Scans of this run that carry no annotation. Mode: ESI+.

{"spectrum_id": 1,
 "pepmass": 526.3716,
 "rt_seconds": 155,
 "m_z": [161.075, 178.103, 179.086, 196.114, 205.103, 210.135, 266.163, 444.303, 476.335, 494.342],
 "RelativeIntensity": [24, 100, 16, 23, 43, 15, 31, 18, 26, 22]}

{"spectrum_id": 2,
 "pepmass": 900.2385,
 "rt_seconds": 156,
 "m_z": [804.239, 805.251, 806.239, 807.242, 840.211, 842.221, 864.263, 865.263, 866.261, 900.241],
 "RelativeIntensity": [60, 19, 34, 20, 14, 20, 53, 19, 41, 100]}

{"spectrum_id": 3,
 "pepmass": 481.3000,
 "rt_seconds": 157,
 "m_z": [273.153, 341.176, 343.190, 344.191, 478.192, 478.263, 479.286, 481.299],
 "RelativeIntensity": [2, 3, 24, 4, 2, 4, 9, 100]}

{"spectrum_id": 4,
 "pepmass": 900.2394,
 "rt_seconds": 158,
 "m_z": [804.238, 805.246, 806.245, 807.233, 840.218, 864.264, 865.266, 866.256, 867.264, 900.238],
 "RelativeIntensity": [67, 24, 30, 11, 18, 46, 24, 19, 12, 100]}

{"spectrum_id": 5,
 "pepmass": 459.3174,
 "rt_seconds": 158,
 "m_z": [109.071, 136.052, 145.077, 153.081, 168.081, 185.108, 186.111, 321.206, 322.213, 459.322],
 "RelativeIntensity": [10, 61, 5, 16, 100, 50, 6, 55, 6, 12]}

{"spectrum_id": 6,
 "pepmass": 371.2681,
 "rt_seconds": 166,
 "m_z": [118.956, 133.039, 311.184, 371.269],
 "RelativeIntensity": [4, 5, 4, 100]}

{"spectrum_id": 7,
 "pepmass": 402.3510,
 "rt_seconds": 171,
 "m_z": [115.932, 133.944, 283.250, 284.254, 400.271, 402.354],
 "RelativeIntensity": [12, 5, 100, 18, 4, 5]}

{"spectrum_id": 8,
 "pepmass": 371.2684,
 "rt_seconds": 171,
 "m_z": [107.058, 121.078, 311.143, 371.267],
 "RelativeIntensity": [5, 4, 4, 100]}

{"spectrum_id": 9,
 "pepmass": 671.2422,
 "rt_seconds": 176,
 "m_z": [409.212, 593.149, 594.157, 595.147, 609.237, 610.244, 611.238, 612.243, 629.250, 653.176],
 "RelativeIntensity": [88, 27, 16, 18, 76, 26, 100, 21, 14, 21]}

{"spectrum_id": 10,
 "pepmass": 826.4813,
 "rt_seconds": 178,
 "m_z": [128.081, 156.079, 213.142, 256.177, 359.135, 383.283, 384.285, 444.190, 571.292, 826.479],
 "RelativeIntensity": [20, 44, 24, 41, 24, 100, 19, 59, 28, 18]}

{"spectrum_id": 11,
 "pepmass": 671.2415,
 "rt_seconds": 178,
 "m_z": [409.213, 410.215, 593.150, 609.239, 610.238, 611.238, 612.242, 627.253, 629.255, 671.245],
 "RelativeIntensity": [73, 10, 14, 97, 27, 100, 18, 19, 17, 16]}

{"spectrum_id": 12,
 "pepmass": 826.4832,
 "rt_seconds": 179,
 "m_z": [116.043, 156.079, 213.142, 256.175, 359.134, 383.283, 384.286, 444.190, 571.294, 826.480],
 "RelativeIntensity": [17, 45, 26, 41, 30, 100, 22, 56, 30, 19]}

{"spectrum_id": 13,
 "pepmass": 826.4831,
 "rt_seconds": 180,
 "m_z": [116.043, 156.079, 213.142, 256.176, 359.133, 383.282, 384.287, 444.191, 571.292, 826.481],
 "RelativeIntensity": [24, 61, 27, 38, 28, 100, 23, 67, 34, 19]}

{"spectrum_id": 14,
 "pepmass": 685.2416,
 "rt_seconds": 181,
 "m_z": [559.326, 603.316, 604.311, 609.241, 621.241, 622.237, 623.239, 624.241, 639.249, 641.244],
 "RelativeIntensity": [44, 33, 21, 23, 100, 26, 91, 29, 34, 34]}

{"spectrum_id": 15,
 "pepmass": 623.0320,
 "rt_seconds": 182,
 "m_z": [331.943, 393.963, 413.970, 415.966, 455.983, 475.989, 477.985, 540.004, 558.015, 623.032],
 "RelativeIntensity": [12, 21, 14, 13, 19, 20, 38, 95, 31, 100]}

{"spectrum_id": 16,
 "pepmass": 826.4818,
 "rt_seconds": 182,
 "m_z": [156.079, 213.142, 256.175, 359.132, 383.282, 384.286, 444.189, 445.193, 571.294, 826.485],
 "RelativeIntensity": [61, 36, 52, 32, 100, 30, 76, 26, 47, 27]}

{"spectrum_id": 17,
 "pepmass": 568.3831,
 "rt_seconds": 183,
 "m_z": [161.074, 178.102, 179.104, 249.134, 266.161, 356.249, 444.306, 445.308, 476.332, 477.337],
 "RelativeIntensity": [34, 100, 11, 11, 62, 21, 47, 16, 54, 17]}

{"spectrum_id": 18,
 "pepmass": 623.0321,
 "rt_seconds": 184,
 "m_z": [331.944, 393.963, 413.970, 415.966, 455.983, 475.990, 477.986, 540.003, 558.015, 623.031],
 "RelativeIntensity": [10, 19, 12, 12, 19, 19, 33, 88, 30, 100]}

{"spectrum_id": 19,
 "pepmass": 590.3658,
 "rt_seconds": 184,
 "m_z": [178.103, 306.194, 416.307, 442.287, 443.292, 460.298, 530.342, 531.344, 548.352, 590.366],
 "RelativeIntensity": [2, 2, 3, 3, 1, 2, 12, 5, 2, 100]}

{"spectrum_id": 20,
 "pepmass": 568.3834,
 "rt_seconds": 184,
 "m_z": [161.074, 178.102, 179.086, 179.105, 266.162, 356.250, 444.306, 445.308, 476.333, 477.336],
 "RelativeIntensity": [33, 100, 11, 12, 51, 19, 47, 16, 52, 18]}

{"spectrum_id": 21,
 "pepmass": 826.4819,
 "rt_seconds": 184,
 "m_z": [116.044, 156.079, 213.144, 256.175, 359.136, 383.282, 384.286, 444.191, 571.293, 826.480],
 "RelativeIntensity": [15, 44, 17, 31, 17, 100, 24, 54, 31, 19]}

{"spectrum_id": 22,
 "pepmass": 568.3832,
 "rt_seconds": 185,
 "m_z": [161.074, 178.102, 179.087, 179.105, 266.161, 356.249, 444.305, 445.308, 476.332, 477.335],
 "RelativeIntensity": [33, 100, 11, 13, 48, 18, 45, 13, 46, 16]}

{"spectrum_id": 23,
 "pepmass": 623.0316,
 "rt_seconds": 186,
 "m_z": [393.964, 413.970, 415.966, 455.983, 475.989, 477.985, 540.004, 541.007, 558.014, 623.031],
 "RelativeIntensity": [17, 10, 11, 14, 17, 32, 82, 10, 27, 100]}

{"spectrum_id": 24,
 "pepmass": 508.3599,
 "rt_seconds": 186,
 "m_z": [133.077, 161.074, 178.102, 266.160, 381.180, 421.208, 444.301, 476.326, 477.337, 505.231],
 "RelativeIntensity": [18, 28, 100, 37, 13, 11, 31, 14, 15, 15]}

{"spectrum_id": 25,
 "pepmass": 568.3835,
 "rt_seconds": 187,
 "m_z": [161.074, 178.102, 179.088, 179.105, 266.161, 356.250, 444.306, 445.309, 476.333, 477.337],
 "RelativeIntensity": [34, 100, 11, 13, 50, 17, 41, 14, 47, 16]}

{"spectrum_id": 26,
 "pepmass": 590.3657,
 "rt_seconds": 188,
 "m_z": [178.102, 306.192, 416.308, 442.288, 443.293, 460.299, 530.344, 531.348, 548.352, 590.365],
 "RelativeIntensity": [2, 2, 3, 4, 1, 3, 15, 5, 2, 100]}

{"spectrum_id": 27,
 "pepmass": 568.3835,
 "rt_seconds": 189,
 "m_z": [161.074, 178.102, 179.087, 249.133, 266.161, 356.250, 444.306, 445.308, 476.333, 477.337],
 "RelativeIntensity": [37, 100, 12, 13, 50, 20, 43, 15, 46, 16]}

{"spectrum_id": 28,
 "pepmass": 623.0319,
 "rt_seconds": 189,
 "m_z": [331.944, 393.964, 413.971, 415.966, 455.983, 475.989, 477.985, 540.004, 558.015, 623.031],
 "RelativeIntensity": [9, 19, 12, 11, 14, 18, 32, 89, 28, 100]}

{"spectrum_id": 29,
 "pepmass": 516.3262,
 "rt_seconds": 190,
 "m_z": [292.177, 306.193, 396.242, 397.248, 398.228, 428.272, 429.272, 516.328],
 "RelativeIntensity": [4, 28, 17, 6, 5, 100, 25, 71]}

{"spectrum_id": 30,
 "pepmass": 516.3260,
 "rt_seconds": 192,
 "m_z": [292.177, 306.192, 307.195, 382.224, 396.246, 397.248, 398.222, 428.272, 429.277, 516.326],
 "RelativeIntensity": [8, 44, 11, 5, 44, 10, 6, 100, 28, 93]}

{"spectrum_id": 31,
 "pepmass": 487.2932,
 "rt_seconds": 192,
 "m_z": [173.110, 263.033, 319.098, 320.103, 375.165, 376.166, 431.229, 432.232, 484.314, 485.318],
 "RelativeIntensity": [5, 23, 69, 13, 100, 25, 7, 6, 7, 7]}

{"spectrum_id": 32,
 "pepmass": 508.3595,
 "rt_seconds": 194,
 "m_z": [161.074, 178.102, 179.104, 266.161, 267.162, 356.250, 444.304, 445.308, 476.333, 477.334],
 "RelativeIntensity": [28, 100, 12, 41, 11, 15, 28, 10, 32, 13]}

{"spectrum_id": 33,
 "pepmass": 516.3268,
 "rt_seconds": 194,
 "m_z": [91.024, 173.110, 292.178, 306.193, 307.197, 396.244, 397.247, 428.273, 429.276, 516.327],
 "RelativeIntensity": [4, 7, 7, 28, 13, 39, 7, 100, 35, 82]}

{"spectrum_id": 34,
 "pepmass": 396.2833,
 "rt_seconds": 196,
 "m_z": [171.060, 187.092, 188.095, 199.094, 213.110, 214.114, 227.127, 269.176, 270.180],
 "RelativeIntensity": [13, 100, 10, 7, 19, 4, 15, 9, 4]}

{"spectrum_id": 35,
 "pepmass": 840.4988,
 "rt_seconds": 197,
 "m_z": [156.079, 213.142, 270.193, 359.133, 397.299, 398.302, 444.190, 445.194, 571.293, 840.498],
 "RelativeIntensity": [45, 26, 30, 24, 100, 24, 65, 18, 40, 26]}

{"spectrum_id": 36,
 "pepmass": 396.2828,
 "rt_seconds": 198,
 "m_z": [117.042, 171.060, 187.092, 188.096, 199.094, 213.110, 226.121, 227.125, 269.177, 394.339],
 "RelativeIntensity": [5, 15, 100, 12, 5, 16, 4, 16, 9, 4]}

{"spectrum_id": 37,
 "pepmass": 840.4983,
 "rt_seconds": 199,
 "m_z": [156.079, 213.142, 270.193, 359.134, 397.299, 398.302, 444.190, 445.194, 571.294, 840.499],
 "RelativeIntensity": [45, 25, 31, 26, 100, 24, 67, 19, 38, 24]}

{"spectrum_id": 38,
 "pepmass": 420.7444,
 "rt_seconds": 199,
 "m_z": [100.083, 116.043, 121.038, 182.043, 243.155, 270.194, 331.137, 359.133, 397.301, 418.265],
 "RelativeIntensity": [85, 36, 24, 49, 17, 20, 33, 25, 27, 100]}

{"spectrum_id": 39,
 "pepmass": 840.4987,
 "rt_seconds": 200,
 "m_z": [116.043, 156.079, 213.142, 270.193, 359.133, 397.299, 398.302, 444.190, 571.293, 840.497],
 "RelativeIntensity": [19, 49, 24, 35, 30, 100, 24, 70, 39, 25]}

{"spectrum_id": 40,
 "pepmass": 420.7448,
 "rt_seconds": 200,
 "m_z": [100.083, 116.043, 121.038, 137.108, 182.043, 270.192, 331.136, 359.132, 397.297, 418.265],
 "RelativeIntensity": [79, 27, 22, 16, 41, 14, 32, 17, 18, 100]}

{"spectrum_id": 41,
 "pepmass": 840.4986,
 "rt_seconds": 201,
 "m_z": [156.079, 213.142, 270.193, 359.134, 397.299, 398.303, 444.190, 445.193, 571.294, 840.498],
 "RelativeIntensity": [50, 25, 34, 30, 100, 25, 68, 19, 37, 21]}

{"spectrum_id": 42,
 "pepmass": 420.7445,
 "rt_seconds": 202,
 "m_z": [100.083, 116.043, 121.039, 137.108, 182.043, 270.193, 331.136, 359.131, 397.300, 418.265],
 "RelativeIntensity": [75, 20, 24, 16, 27, 24, 29, 20, 27, 100]}

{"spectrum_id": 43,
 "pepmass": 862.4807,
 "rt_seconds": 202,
 "m_z": [444.188, 484.181, 530.344, 531.354, 571.295, 593.275, 594.278, 708.344, 709.348, 862.481],
 "RelativeIntensity": [1, 1, 3, 1, 1, 6, 2, 7, 2, 100]}

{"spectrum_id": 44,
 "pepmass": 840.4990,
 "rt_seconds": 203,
 "m_z": [156.079, 213.142, 270.193, 359.134, 397.299, 398.303, 444.190, 445.194, 571.294, 840.500],
 "RelativeIntensity": [46, 24, 32, 27, 100, 25, 69, 21, 37, 23]}

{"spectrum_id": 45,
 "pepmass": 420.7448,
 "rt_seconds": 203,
 "m_z": [100.083, 116.044, 121.039, 182.042, 243.154, 270.191, 331.137, 359.134, 391.199, 418.265],
 "RelativeIntensity": [100, 40, 27, 54, 28, 26, 40, 28, 32, 25]}

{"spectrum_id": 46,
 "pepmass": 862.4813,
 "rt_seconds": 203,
 "m_z": [359.135, 412.161, 444.187, 485.188, 593.278, 594.280, 708.341, 709.345, 710.356, 862.481],
 "RelativeIntensity": [1, 1, 1, 1, 7, 3, 8, 2, 1, 100]}

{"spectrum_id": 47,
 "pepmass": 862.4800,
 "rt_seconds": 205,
 "m_z": [213.150, 412.158, 444.193, 484.184, 593.277, 594.282, 595.289, 708.342, 709.344, 862.482],
 "RelativeIntensity": [1, 2, 1, 1, 10, 2, 1, 6, 5, 100]}

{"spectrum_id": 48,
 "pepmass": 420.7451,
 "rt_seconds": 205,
 "m_z": [100.082, 116.043, 121.038, 182.044, 313.147, 331.137, 359.131, 391.198, 392.202, 397.298],
 "RelativeIntensity": [100, 30, 25, 43, 71, 39, 24, 65, 27, 32]}

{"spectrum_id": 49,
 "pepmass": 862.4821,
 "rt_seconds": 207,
 "m_z": [462.204, 464.201, 593.275, 708.347, 840.498, 862.483],
 "RelativeIntensity": [7, 5, 6, 14, 5, 100]}

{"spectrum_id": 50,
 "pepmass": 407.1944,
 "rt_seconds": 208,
 "m_z": [105.005, 105.041, 106.008, 106.045, 225.076, 251.093, 303.125, 304.129, 329.145, 407.195],
 "RelativeIntensity": [100, 82, 6, 9, 7, 15, 29, 6, 7, 20]}

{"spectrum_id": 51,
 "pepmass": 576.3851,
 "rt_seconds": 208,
 "m_z": [306.193, 348.207, 428.272, 429.276, 430.277, 460.296, 461.301, 544.358, 545.364, 576.385],
 "RelativeIntensity": [5, 3, 29, 10, 2, 16, 5, 29, 8, 100]}

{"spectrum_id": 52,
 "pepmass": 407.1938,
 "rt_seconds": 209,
 "m_z": [77.007, 105.005, 105.041, 106.009, 106.044, 225.074, 251.092, 303.127, 329.142, 407.195],
 "RelativeIntensity": [4, 100, 87, 6, 6, 11, 16, 23, 5, 16]}

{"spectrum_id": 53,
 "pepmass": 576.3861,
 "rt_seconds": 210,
 "m_z": [306.192, 348.206, 400.276, 428.271, 429.275, 460.299, 461.305, 544.360, 545.361, 576.386],
 "RelativeIntensity": [7, 3, 2, 32, 9, 15, 4, 27, 10, 100]}

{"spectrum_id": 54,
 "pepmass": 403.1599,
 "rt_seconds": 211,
 "m_z": [79.023, 105.005, 105.041, 163.123, 191.126, 225.075, 251.093, 275.220, 303.124, 403.158],
 "RelativeIntensity": [10, 100, 95, 9, 7, 13, 13, 6, 16, 22]}

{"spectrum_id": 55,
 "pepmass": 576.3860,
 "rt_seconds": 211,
 "m_z": [306.193, 348.206, 400.277, 428.272, 429.275, 460.299, 461.302, 544.359, 545.362, 576.386],
 "RelativeIntensity": [8, 3, 3, 33, 10, 16, 5, 25, 8, 100]}

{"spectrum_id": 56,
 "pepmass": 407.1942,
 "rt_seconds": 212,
 "m_z": [105.005, 105.041, 106.008, 106.044, 225.075, 251.092, 303.126, 304.130, 329.143, 407.193],
 "RelativeIntensity": [89, 100, 9, 9, 10, 28, 35, 8, 7, 27]}

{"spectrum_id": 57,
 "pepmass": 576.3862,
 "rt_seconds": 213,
 "m_z": [306.193, 400.275, 416.307, 428.272, 429.275, 460.299, 461.302, 544.359, 545.362, 576.386],
 "RelativeIntensity": [10, 3, 3, 38, 11, 17, 5, 28, 10, 100]}

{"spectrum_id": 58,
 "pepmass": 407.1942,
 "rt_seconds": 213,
 "m_z": [105.005, 105.041, 106.009, 106.045, 225.075, 251.092, 303.126, 304.130, 329.142, 407.192],
 "RelativeIntensity": [100, 92, 9, 8, 9, 19, 30, 9, 7, 20]}

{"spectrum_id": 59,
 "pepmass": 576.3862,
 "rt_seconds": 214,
 "m_z": [306.192, 348.207, 416.305, 428.271, 429.274, 460.300, 461.302, 544.359, 545.363, 576.386],
 "RelativeIntensity": [8, 3, 3, 38, 10, 15, 5, 24, 9, 100]}

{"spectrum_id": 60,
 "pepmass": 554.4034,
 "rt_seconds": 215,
 "m_z": [161.074, 178.102, 179.086, 196.114, 210.130, 294.195, 356.250, 472.337, 504.364, 522.379],
 "RelativeIntensity": [36, 100, 21, 31, 17, 32, 20, 35, 47, 20]}

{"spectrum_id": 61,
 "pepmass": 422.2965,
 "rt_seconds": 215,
 "m_z": [91.027, 100.081, 105.043, 114.101, 314.155, 377.050, 391.198, 392.199, 422.297],
 "RelativeIntensity": [3, 3, 9, 12, 6, 4, 4, 9, 100]}

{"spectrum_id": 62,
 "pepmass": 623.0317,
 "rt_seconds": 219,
 "m_z": [331.944, 393.963, 413.971, 415.967, 455.982, 475.990, 477.985, 540.004, 558.015, 623.032],
 "RelativeIntensity": [11, 22, 13, 12, 18, 22, 35, 92, 28, 100]}

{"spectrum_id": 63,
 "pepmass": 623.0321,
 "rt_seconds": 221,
 "m_z": [331.943, 393.963, 413.970, 415.966, 455.982, 475.990, 477.986, 540.004, 558.016, 623.032],
 "RelativeIntensity": [11, 20, 14, 13, 17, 20, 36, 90, 28, 100]}

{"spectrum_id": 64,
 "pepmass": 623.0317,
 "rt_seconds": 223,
 "m_z": [331.944, 393.964, 413.971, 415.967, 455.983, 475.989, 477.985, 540.004, 558.015, 623.032],
 "RelativeIntensity": [9, 20, 13, 13, 17, 18, 33, 85, 28, 100]}

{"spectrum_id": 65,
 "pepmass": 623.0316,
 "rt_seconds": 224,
 "m_z": [331.944, 393.964, 413.969, 415.966, 455.983, 475.989, 477.985, 540.004, 558.015, 623.031],
 "RelativeIntensity": [12, 21, 13, 12, 18, 22, 34, 88, 29, 100]}

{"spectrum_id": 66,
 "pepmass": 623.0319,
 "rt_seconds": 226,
 "m_z": [331.944, 393.963, 413.970, 415.967, 455.984, 475.989, 477.985, 540.004, 558.015, 623.032],
 "RelativeIntensity": [10, 19, 12, 11, 18, 18, 33, 84, 29, 100]}

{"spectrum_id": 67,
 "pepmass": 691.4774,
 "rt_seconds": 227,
 "m_z": [135.093, 255.150, 273.156, 311.246, 509.390, 688.371, 689.303, 689.386, 689.485, 691.477],
 "RelativeIntensity": [3, 4, 4, 4, 4, 2, 2, 2, 2, 100]}

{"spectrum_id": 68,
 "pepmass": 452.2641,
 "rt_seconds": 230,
 "m_z": [120.075, 348.282, 384.259, 385.261, 386.258, 398.275, 399.280, 400.274, 416.288, 420.240],
 "RelativeIntensity": [18, 15, 100, 34, 23, 40, 12, 11, 10, 14]}

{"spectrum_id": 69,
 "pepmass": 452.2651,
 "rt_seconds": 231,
 "m_z": [120.076, 348.279, 384.258, 385.260, 386.257, 398.275, 399.283, 416.283, 420.237, 452.264],
 "RelativeIntensity": [24, 17, 100, 21, 33, 30, 8, 8, 17, 8]}

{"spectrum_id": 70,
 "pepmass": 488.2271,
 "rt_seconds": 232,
 "m_z": [334.265, 335.266, 370.242, 371.245, 372.241, 373.241, 416.274, 452.249, 453.252, 454.246],
 "RelativeIntensity": [11, 3, 100, 21, 28, 5, 4, 19, 5, 5]}

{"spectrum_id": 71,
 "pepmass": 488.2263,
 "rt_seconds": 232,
 "m_z": [334.264, 370.242, 371.245, 372.240, 373.244, 406.220, 452.249, 453.251, 454.248],
 "RelativeIntensity": [12, 100, 22, 29, 4, 3, 13, 6, 4]}

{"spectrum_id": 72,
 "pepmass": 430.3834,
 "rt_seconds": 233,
 "m_z": [311.283, 312.287, 430.384],
 "RelativeIntensity": [100, 21, 7]}

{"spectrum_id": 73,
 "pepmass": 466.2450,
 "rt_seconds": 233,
 "m_z": [162.092, 334.264, 370.243, 371.247, 372.240, 398.239, 399.242, 400.237, 406.220, 408.217],
 "RelativeIntensity": [12, 13, 100, 25, 23, 37, 8, 12, 13, 12]}

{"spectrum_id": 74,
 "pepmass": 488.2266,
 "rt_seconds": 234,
 "m_z": [334.264, 335.270, 370.243, 371.247, 372.241, 373.246, 452.250, 454.244],
 "RelativeIntensity": [12, 3, 100, 21, 21, 4, 11, 6]}

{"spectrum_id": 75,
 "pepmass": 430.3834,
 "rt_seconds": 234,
 "m_z": [311.283, 312.287, 430.381],
 "RelativeIntensity": [100, 24, 10]}

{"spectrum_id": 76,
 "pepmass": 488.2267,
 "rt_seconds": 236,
 "m_z": [334.265, 370.242, 371.246, 372.240, 373.243, 452.249, 454.245],
 "RelativeIntensity": [8, 100, 23, 32, 4, 13, 5]}

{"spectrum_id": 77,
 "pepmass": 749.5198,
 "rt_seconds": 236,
 "m_z": [117.044, 257.116, 374.298, 387.158, 402.331, 747.312, 747.403, 749.519],
 "RelativeIntensity": [2, 3, 2, 3, 4, 2, 3, 100]}

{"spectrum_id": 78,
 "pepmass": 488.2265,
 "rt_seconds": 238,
 "m_z": [334.265, 370.242, 371.245, 372.242, 373.241, 452.249],
 "RelativeIntensity": [10, 100, 23, 27, 4, 11]}

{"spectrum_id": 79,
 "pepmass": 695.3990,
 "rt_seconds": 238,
 "m_z": [121.078, 265.121, 279.144, 395.236, 439.224, 440.227, 521.323, 693.247, 693.382, 695.400],
 "RelativeIntensity": [1, 1, 4, 1, 16, 4, 1, 1, 2, 100]}

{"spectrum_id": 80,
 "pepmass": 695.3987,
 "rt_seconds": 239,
 "m_z": [265.127, 279.143, 439.225, 440.230, 521.305, 651.410, 665.317, 693.352, 693.423, 695.399],
 "RelativeIntensity": [1, 5, 14, 5, 2, 1, 1, 1, 2, 100]}

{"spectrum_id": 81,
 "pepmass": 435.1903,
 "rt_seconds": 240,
 "m_z": [105.006, 105.040, 106.045, 134.074, 225.072, 251.092, 329.143, 330.143, 432.338, 433.340],
 "RelativeIntensity": [12, 71, 11, 7, 17, 34, 55, 22, 100, 45]}

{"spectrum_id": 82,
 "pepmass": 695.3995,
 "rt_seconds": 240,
 "m_z": [265.131, 279.146, 439.227, 440.229, 521.313, 651.403, 665.297, 693.382, 693.433, 695.399],
 "RelativeIntensity": [2, 6, 15, 3, 2, 2, 3, 2, 2, 100]}

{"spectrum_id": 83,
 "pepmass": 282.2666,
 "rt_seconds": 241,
 "m_z": [200.182, 201.188, 282.267],
 "RelativeIntensity": [100, 12, 13]}

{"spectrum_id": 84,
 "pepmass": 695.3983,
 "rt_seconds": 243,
 "m_z": [175.091, 265.126, 279.147, 439.224, 440.224, 521.301, 665.303, 692.398, 693.406, 695.400],
 "RelativeIntensity": [2, 1, 3, 15, 1, 2, 2, 1, 2, 100]}

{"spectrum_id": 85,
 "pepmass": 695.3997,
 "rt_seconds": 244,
 "m_z": [117.041, 175.093, 253.120, 279.143, 439.225, 440.226, 521.310, 692.363, 693.360, 695.399],
 "RelativeIntensity": [2, 3, 2, 3, 15, 3, 2, 2, 4, 100]}

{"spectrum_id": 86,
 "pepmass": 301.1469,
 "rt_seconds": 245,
 "m_z": [103.027, 115.027, 117.042, 129.045, 145.041, 146.045, 194.055, 195.060, 205.084, 223.096],
 "RelativeIntensity": [12, 18, 55, 10, 100, 16, 10, 11, 9, 66]}

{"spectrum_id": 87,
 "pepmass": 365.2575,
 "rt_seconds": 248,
 "m_z": [115.025, 117.043, 118.046, 126.065, 131.025, 229.083, 231.098, 284.283, 311.182, 365.257],
 "RelativeIntensity": [5, 32, 7, 4, 8, 7, 7, 8, 5, 100]}

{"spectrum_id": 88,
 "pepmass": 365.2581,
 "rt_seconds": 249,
 "m_z": [109.076, 115.028, 117.043, 118.045, 119.059, 133.074, 216.078, 231.101, 363.162, 365.258],
 "RelativeIntensity": [4, 5, 23, 4, 10, 6, 4, 5, 7, 100]}

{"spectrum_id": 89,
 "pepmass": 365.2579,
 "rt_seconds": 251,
 "m_z": [105.040, 117.043, 119.059, 128.079, 131.022, 133.045, 147.091, 231.103, 284.281, 365.257],
 "RelativeIntensity": [3, 11, 6, 3, 8, 2, 3, 3, 5, 100]}

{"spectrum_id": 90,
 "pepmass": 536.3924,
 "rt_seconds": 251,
 "m_z": [122.033, 161.074, 178.102, 179.103, 294.194, 356.252, 472.337, 473.334, 504.365, 505.370],
 "RelativeIntensity": [17, 18, 100, 19, 27, 20, 19, 10, 26, 17]}

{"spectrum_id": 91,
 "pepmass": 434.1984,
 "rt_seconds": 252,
 "m_z": [153.038, 166.048, 344.231, 380.209, 381.212, 382.207, 398.220, 399.224, 400.218, 434.198],
 "RelativeIntensity": [10, 5, 18, 100, 25, 31, 34, 8, 11, 6]}

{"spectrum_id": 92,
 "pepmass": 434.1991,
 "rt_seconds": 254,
 "m_z": [153.037, 166.047, 344.232, 380.209, 381.212, 382.207, 383.210, 398.221, 399.224, 400.219],
 "RelativeIntensity": [11, 5, 16, 100, 22, 29, 5, 29, 7, 8]}

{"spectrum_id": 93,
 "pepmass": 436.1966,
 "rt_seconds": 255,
 "m_z": [153.037, 344.231, 380.210, 381.212, 382.207, 383.211, 398.220, 399.223, 400.218, 434.297],
 "RelativeIntensity": [13, 20, 100, 26, 31, 9, 27, 7, 8, 44]}

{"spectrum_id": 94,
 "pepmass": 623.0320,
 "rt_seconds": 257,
 "m_z": [331.943, 393.963, 413.971, 415.966, 455.983, 475.989, 477.985, 540.004, 558.015, 623.031],
 "RelativeIntensity": [12, 20, 13, 14, 20, 20, 37, 95, 30, 100]}

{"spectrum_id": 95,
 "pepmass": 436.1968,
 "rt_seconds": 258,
 "m_z": [153.038, 344.231, 380.209, 381.213, 382.207, 383.211, 398.220, 399.225, 400.216, 434.297],
 "RelativeIntensity": [16, 20, 100, 23, 30, 10, 28, 8, 10, 34]}

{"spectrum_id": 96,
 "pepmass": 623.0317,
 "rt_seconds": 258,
 "m_z": [331.944, 393.964, 413.971, 415.967, 455.983, 475.990, 477.986, 540.004, 558.016, 623.032],
 "RelativeIntensity": [11, 21, 14, 12, 19, 19, 34, 92, 29, 100]}

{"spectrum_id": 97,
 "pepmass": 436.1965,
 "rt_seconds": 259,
 "m_z": [153.037, 344.231, 380.210, 381.213, 382.208, 383.210, 398.220, 399.225, 400.218, 434.297],
 "RelativeIntensity": [14, 18, 100, 24, 35, 11, 28, 7, 9, 23]}

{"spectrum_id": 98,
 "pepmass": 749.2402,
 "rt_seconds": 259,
 "m_z": [669.207, 670.212, 671.207, 672.212, 729.230, 730.236, 731.227, 732.235, 747.242, 749.240],
 "RelativeIntensity": [79, 36, 87, 46, 95, 40, 100, 42, 53, 41]}

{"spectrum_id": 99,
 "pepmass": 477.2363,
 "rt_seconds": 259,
 "m_z": [115.026, 117.042, 231.102, 239.087, 265.073, 281.100, 372.160, 434.297, 475.217, 477.236],
 "RelativeIntensity": [9, 22, 7, 11, 6, 7, 7, 19, 11, 100]}

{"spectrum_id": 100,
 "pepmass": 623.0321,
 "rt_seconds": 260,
 "m_z": [331.944, 393.963, 413.970, 415.966, 455.983, 475.989, 477.986, 540.004, 558.015, 623.032],
 "RelativeIntensity": [10, 20, 12, 12, 15, 17, 32, 87, 28, 100]}

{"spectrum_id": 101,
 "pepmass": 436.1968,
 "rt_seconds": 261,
 "m_z": [105.041, 153.038, 344.231, 380.209, 381.213, 382.206, 398.222, 400.216, 404.305, 434.297],
 "RelativeIntensity": [4, 5, 6, 36, 9, 13, 10, 4, 9, 100]}

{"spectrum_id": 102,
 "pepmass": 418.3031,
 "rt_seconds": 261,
 "m_z": [105.041, 120.075, 350.296, 351.300, 362.332, 364.313, 365.317, 382.324, 386.273, 400.295],
 "RelativeIntensity": [5, 14, 100, 21, 6, 41, 6, 9, 13, 5]}

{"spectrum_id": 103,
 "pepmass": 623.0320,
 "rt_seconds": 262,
 "m_z": [331.944, 393.964, 413.971, 415.966, 455.983, 475.989, 477.985, 540.004, 558.016, 623.032],
 "RelativeIntensity": [12, 22, 13, 13, 19, 23, 36, 91, 30, 100]}

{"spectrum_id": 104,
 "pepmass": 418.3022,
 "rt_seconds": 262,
 "m_z": [120.075, 350.296, 351.302, 362.334, 364.315, 365.316, 382.323, 386.274, 388.276, 400.294],
 "RelativeIntensity": [15, 100, 20, 10, 25, 10, 9, 23, 7, 7]}

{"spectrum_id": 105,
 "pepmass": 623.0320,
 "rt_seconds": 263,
 "m_z": [331.944, 393.964, 413.972, 415.966, 455.984, 475.990, 477.986, 540.004, 558.015, 623.032],
 "RelativeIntensity": [12, 23, 13, 13, 20, 21, 36, 90, 29, 100]}

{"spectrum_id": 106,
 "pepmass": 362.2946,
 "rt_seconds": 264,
 "m_z": [93.039, 115.026, 117.041, 204.061, 232.059, 251.089, 280.155, 332.288, 362.296],
 "RelativeIntensity": [5, 12, 10, 5, 20, 7, 7, 4, 100]}

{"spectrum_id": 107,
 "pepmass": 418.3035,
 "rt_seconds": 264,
 "m_z": [105.042, 120.075, 350.298, 351.299, 352.304, 362.333, 363.340, 364.312, 382.323, 386.276],
 "RelativeIntensity": [7, 21, 100, 32, 6, 12, 7, 43, 12, 18]}

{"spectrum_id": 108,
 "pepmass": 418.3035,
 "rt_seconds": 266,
 "m_z": [114.099, 120.074, 350.297, 351.299, 362.332, 364.312, 365.316, 382.324, 386.271, 400.289],
 "RelativeIntensity": [5, 13, 100, 29, 20, 30, 5, 10, 11, 5]}

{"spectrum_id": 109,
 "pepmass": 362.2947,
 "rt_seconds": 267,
 "m_z": [107.056, 117.043, 232.058, 245.079, 250.071, 251.094, 332.290, 362.294],
 "RelativeIntensity": [3, 23, 6, 4, 4, 5, 7, 100]}

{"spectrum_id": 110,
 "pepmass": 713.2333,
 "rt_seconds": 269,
 "m_z": [593.151, 595.150, 635.199, 636.202, 637.197, 638.201, 639.196, 695.224, 696.224, 697.220],
 "RelativeIntensity": [46, 23, 100, 41, 54, 25, 25, 51, 27, 37]}

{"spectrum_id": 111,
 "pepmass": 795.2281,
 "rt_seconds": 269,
 "m_z": [617.141, 675.148, 717.195, 718.197, 735.169, 745.192, 777.218, 778.221, 779.220, 795.228],
 "RelativeIntensity": [5, 15, 60, 31, 10, 12, 100, 51, 8, 43]}

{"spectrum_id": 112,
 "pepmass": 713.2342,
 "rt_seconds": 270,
 "m_z": [535.146, 593.154, 595.149, 635.200, 636.204, 637.198, 639.198, 695.223, 696.224, 697.219],
 "RelativeIntensity": [25, 45, 28, 100, 42, 57, 28, 48, 26, 35]}

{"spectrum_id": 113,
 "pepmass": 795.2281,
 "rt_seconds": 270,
 "m_z": [675.150, 717.195, 718.198, 735.173, 735.212, 745.190, 777.217, 778.221, 779.227, 795.227],
 "RelativeIntensity": [11, 62, 32, 8, 8, 12, 100, 44, 11, 43]}

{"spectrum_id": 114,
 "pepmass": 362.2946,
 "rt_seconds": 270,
 "m_z": [115.026, 117.043, 216.075, 218.088, 229.082, 360.355, 362.293],
 "RelativeIntensity": [7, 24, 6, 5, 5, 7, 100]}

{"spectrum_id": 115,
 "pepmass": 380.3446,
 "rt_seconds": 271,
 "m_z": [100.083, 143.061, 159.094, 173.111, 185.113, 199.128, 300.220, 301.224, 364.350, 380.342],
 "RelativeIntensity": [7, 10, 33, 24, 11, 7, 100, 12, 10, 8]}

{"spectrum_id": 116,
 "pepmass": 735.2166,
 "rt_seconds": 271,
 "m_z": [643.132, 644.134, 675.151, 675.199, 677.161, 696.229, 703.186, 705.188, 733.439, 735.215],
 "RelativeIntensity": [7, 7, 11, 12, 8, 7, 20, 8, 12, 100]}

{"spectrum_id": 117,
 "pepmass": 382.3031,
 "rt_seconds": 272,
 "m_z": [117.043, 133.076, 143.062, 159.094, 160.099, 173.111, 185.113, 300.220, 301.223, 382.303],
 "RelativeIntensity": [3, 4, 2, 19, 2, 9, 3, 37, 6, 100]}

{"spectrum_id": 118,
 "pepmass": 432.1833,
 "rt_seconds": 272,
 "m_z": [169.034, 182.043, 360.227, 361.230, 396.205, 397.209, 398.203, 399.206, 432.183],
 "RelativeIntensity": [8, 7, 25, 6, 100, 23, 33, 5, 5]}

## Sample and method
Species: Moorena bouillonii
MS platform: impact HD
Material: cyanobacterial biomass
Shrimp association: shrimp
Latitude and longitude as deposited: 13.60 N, 144.84 E
Setting: Guam
Extract: dichloromethane-methanol (2:1)
Project: Moorena bouillonii extracts
Keywords: Cyanobacterium, Moorena bouillonii
Repository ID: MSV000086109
